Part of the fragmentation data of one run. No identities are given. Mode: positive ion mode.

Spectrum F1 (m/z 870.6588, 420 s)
812.6143 100
184.0735 16

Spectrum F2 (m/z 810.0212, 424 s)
184.0737 100
750.5072 5
124.9968 4
770.5699 4
629.5491 4
807.1268 4
668.5628 3
506.3640 3
185.0760 3
791.6346 3

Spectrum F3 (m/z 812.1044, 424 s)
184.0731 100
812.0935 16
185.0758 4
794.5998 3

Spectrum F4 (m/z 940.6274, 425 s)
746.6040 100
184.0737 14
940.6243 12

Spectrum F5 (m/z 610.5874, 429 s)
610.5843 100
59.0646 25
534.5217 14
575.4805 12
339.2951 9
593.5459 9
311.2613 8
338.2812 8
593.5063 6
264.2719 5
337.2748 3
534.5612 3
312.2598 2

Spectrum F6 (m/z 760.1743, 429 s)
184.0736 100
125.0008 5
741.6277 4

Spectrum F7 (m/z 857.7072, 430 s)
857.7087 100
184.0738 21
799.6256 5
528.3088 3
799.6526 2
738.4954 2
798.5175 1
797.5823 1
708.5069 1
587.3792 1
839.7284 1
124.9997 1
854.9518 1
818.6010 1

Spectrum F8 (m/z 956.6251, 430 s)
762.5995 100
956.6265 18
184.0749 10

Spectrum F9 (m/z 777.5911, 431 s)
386.2769 100
385.2738 90
392.2938 47
393.2944 39
636.5427 36
759.5534 9
509.2906 8
184.0736 8
508.2846 5
294.3144 4
295.3188 4
775.0776 3
775.1797 3

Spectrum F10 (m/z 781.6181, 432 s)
781.6157 100
722.5442 21
598.5533 12
640.5672 5
612.5509 1
779.1216 1
184.0748 1

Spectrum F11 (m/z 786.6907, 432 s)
184.0740 100
185.0765 25
768.6440 8
784.1590 7
125.0004 4

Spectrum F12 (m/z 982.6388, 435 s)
788.6150 100
982.6439 20
184.0740 11

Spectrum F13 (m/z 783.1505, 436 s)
361.2742 100
392.2940 97
294.3187 87
184.0758 57
307.2911 41
312.3192 27
641.5508 23
217.1575 18
121.1002 15
135.1198 14
203.1768 13
199.1515 13
119.0901 10
129.0545 3

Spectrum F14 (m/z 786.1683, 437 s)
184.0739 100
125.0003 4

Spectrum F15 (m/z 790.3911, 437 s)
184.0735 100
185.0763 22
186.0779 6
788.1458 6
125.0015 4
605.5519 4
788.6165 4

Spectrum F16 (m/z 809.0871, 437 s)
749.5634 100
625.5706 88
184.0738 26
624.5742 14
749.5024 8
809.0989 8
748.5501 7
585.5786 7
751.5153 5
146.9838 5
750.5599 3
748.5773 3

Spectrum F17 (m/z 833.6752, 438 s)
774.5756 100
650.5827 68
831.0076 4

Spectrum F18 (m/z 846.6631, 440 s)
788.6151 100
184.0733 53
787.5557 6

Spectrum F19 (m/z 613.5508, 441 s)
613.5552 100
71.0887 3

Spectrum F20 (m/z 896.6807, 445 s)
838.6303 100
837.5811 18
184.0730 12
713.5834 4
691.5903 3

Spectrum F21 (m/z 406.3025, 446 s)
406.3036 100
195.0318 12
397.2963 11
389.1184 10
184.0734 9
397.3154 8
162.9461 7
118.9248 6
236.2352 2
236.2591 2

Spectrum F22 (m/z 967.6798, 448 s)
773.6470 100
967.6807 26
184.0737 15

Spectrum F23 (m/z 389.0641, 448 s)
195.0362 100
116.9690 33
371.0551 17
389.0660 5
134.9794 4

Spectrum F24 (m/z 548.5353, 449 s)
548.5372 100
236.2380 51
264.2717 17
254.2462 13
224.2551 6
224.2403 3

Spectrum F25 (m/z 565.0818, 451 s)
371.0552 100
195.0352 28
329.0065 13
310.9972 8
565.0785 5
353.0430 3
116.9683 3

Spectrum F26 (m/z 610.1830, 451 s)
610.1835 100
355.0692 55
281.0513 12
221.0842 10
266.9987 10
400.9802 7
147.0645 4
415.0374 4
577.1268 3
489.0599 3
608.2469 3
326.9654 2

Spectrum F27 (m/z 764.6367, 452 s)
579.5330 100
184.0734 12
262.2524 10
185.0773 4
584.5707 4
602.5842 4

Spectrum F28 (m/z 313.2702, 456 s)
91.0528 100
57.0433 79
205.0814 50
57.0817 26

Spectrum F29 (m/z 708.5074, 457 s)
708.5079 100
663.4556 66
495.2662 50
551.3300 27
607.3803 18
607.4088 7
383.1477 5
551.3582 5
607.4235 3
439.2029 2

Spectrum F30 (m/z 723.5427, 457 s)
663.4519 100
607.3906 24
551.3273 18
495.2649 12

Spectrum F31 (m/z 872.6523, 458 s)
872.6462 100
814.6859 63
184.0733 26
813.5764 7
86.0982 4
813.6883 4
198.0872 3
814.6221 3
185.0745 3

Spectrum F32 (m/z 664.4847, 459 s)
608.3954 100
552.3337 89
496.2681 77
495.2628 29
440.2071 20
551.3265 18
607.3925 14
439.2076 12
383.1431 8
662.3344 7
496.2962 6
384.1453 6
328.0828 6
607.3718 5

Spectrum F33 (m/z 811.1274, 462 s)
751.5835 100
627.5837 47
811.1287 13
184.0728 12

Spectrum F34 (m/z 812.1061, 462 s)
184.0744 100
809.6482 83
752.5820 62
628.5823 56
631.6068 25
788.6646 24
787.6639 17
782.6135 17
586.5939 14
776.5616 14
652.5934 13
777.5859 10
632.5111 9
627.5825 9

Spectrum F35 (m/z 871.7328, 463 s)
813.6832 100
184.0732 22
871.7330 16
812.5595 10

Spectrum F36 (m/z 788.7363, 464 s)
184.0742 100
185.0767 22
770.6600 6
786.1717 6

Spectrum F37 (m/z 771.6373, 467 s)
771.6303 100
630.6180 77
612.6076 22
753.6260 8
184.0740 5
264.2694 5
710.5996 3
753.6626 3
390.3769 2

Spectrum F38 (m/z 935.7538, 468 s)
935.7559 100
877.6857 56
184.0735 12
864.6796 9
876.6886 3
850.6596 3
86.0978 3
850.6992 3
639.3895 3
838.6420 2

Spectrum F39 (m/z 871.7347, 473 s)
813.6835 100
184.0736 20
871.7357 15
812.5718 4

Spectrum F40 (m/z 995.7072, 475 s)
801.6802 100
995.7068 20
184.0733 14

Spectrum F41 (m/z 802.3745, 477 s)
184.0739 100
185.0767 10
783.6701 6
125.0014 6
784.6760 4
799.1449 3

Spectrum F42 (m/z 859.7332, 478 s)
801.6811 100
859.7266 89
184.0735 40

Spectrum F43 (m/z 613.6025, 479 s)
578.5222 100
340.2937 34
313.2746 30
314.2779 30
339.2899 28
596.5315 8

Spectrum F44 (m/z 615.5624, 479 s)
580.5259 100
615.5615 38
340.2920 19
341.2959 18
314.2772 17
315.2805 14
578.5270 12
342.2986 9
316.2837 8
313.2763 8
339.2901 7
598.5334 4
579.5198 3

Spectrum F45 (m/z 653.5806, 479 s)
653.5760 100
635.6117 36
59.0636 30
59.0733 14
337.2777 8
251.2729 5
466.4413 4
617.6073 3
356.3250 2

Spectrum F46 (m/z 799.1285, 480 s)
411.0477 100
217.0193 61
605.0671 20
781.0809 15
587.0471 13
799.1390 13
796.6110 9
264.2620 8
587.0741 5
605.0820 4

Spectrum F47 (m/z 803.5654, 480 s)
184.0736 100
185.0765 21
186.0777 9
785.6779 6
801.1602 3

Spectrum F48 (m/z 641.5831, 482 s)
606.5415 100
641.5770 79
341.2936 63
340.2928 59
339.2905 50
342.2999 33
603.5322 23
624.5561 19
605.5431 12
604.5352 8
195.0342 7
265.2507 4
121.1022 4

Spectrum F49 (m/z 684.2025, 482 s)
684.2032 100
429.0892 32
341.0177 22
355.0705 14
221.0841 6
281.0494 4
207.0318 3
267.0006 3
400.9855 2
147.0662 2
295.1037 2
489.0594 1
324.9882 1
475.0043 1

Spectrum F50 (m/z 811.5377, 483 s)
184.0731 100
617.5124 78
793.6738 65
217.0179 39
631.6205 30
752.5876 22
617.5663 14
185.0769 10
262.2536 9
628.5950 8
670.6343 8
751.5908 7
670.6108 6
617.1749 6

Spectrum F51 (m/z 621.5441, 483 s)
603.5893 100
621.5421 83
603.5350 58
339.2897 47
262.2534 29
263.2547 19
585.5778 10
265.2531 6
250.2542 4
247.2450 4
573.5724 4
281.2710 4
195.0317 3
529.5045 3

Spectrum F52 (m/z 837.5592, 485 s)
778.6078 100
654.6152 54
643.5256 27
643.5784 17
837.5583 11
217.0174 10
642.5821 4

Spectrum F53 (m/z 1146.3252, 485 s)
1146.3285 100
778.6025 24
1111.2915 23
837.6812 19
371.0967 14
355.0707 14
654.6241 12
445.1200 11
429.0925 9
836.1870 7
835.6832 4
503.1184 4
281.0534 3
654.6082 3

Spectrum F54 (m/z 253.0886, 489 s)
195.0358 100
116.9687 77
59.0636 54
253.0914 12
152.9891 5
134.9768 5
88.9405 4

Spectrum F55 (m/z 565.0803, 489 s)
371.0551 100
195.0365 20
329.0058 17
565.0815 11
310.9921 6
116.9715 5
311.0066 5
268.9482 5
353.0377 3

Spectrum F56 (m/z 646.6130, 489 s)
628.6021 100
646.6085 52
264.2692 29
262.2526 18
252.2730 14
610.5831 12
282.2829 9

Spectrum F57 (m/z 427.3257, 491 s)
427.3271 100
162.9482 19
418.3163 17
185.1175 17
264.2687 16
222.0169 7
222.0309 5
146.8774 3
397.7960 2
86.0999 1

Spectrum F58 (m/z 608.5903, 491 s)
590.5865 100
264.2693 28
250.2511 21
608.5892 13
572.5854 13
320.3426 6
282.2767 5
572.5670 4

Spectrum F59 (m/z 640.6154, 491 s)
640.6201 100
622.6174 52
300.2930 11
622.6520 8
282.2778 6
339.2844 5
318.2986 5
604.6232 4
282.3015 3
264.2692 3
604.5958 3
184.0742 2

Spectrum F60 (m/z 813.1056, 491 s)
650.6264 100
264.2682 35
184.0731 33
184.0796 12

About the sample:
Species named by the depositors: Homo sapiens/Rattus norvegicus
Sample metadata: method: QTOF positive mode
Study: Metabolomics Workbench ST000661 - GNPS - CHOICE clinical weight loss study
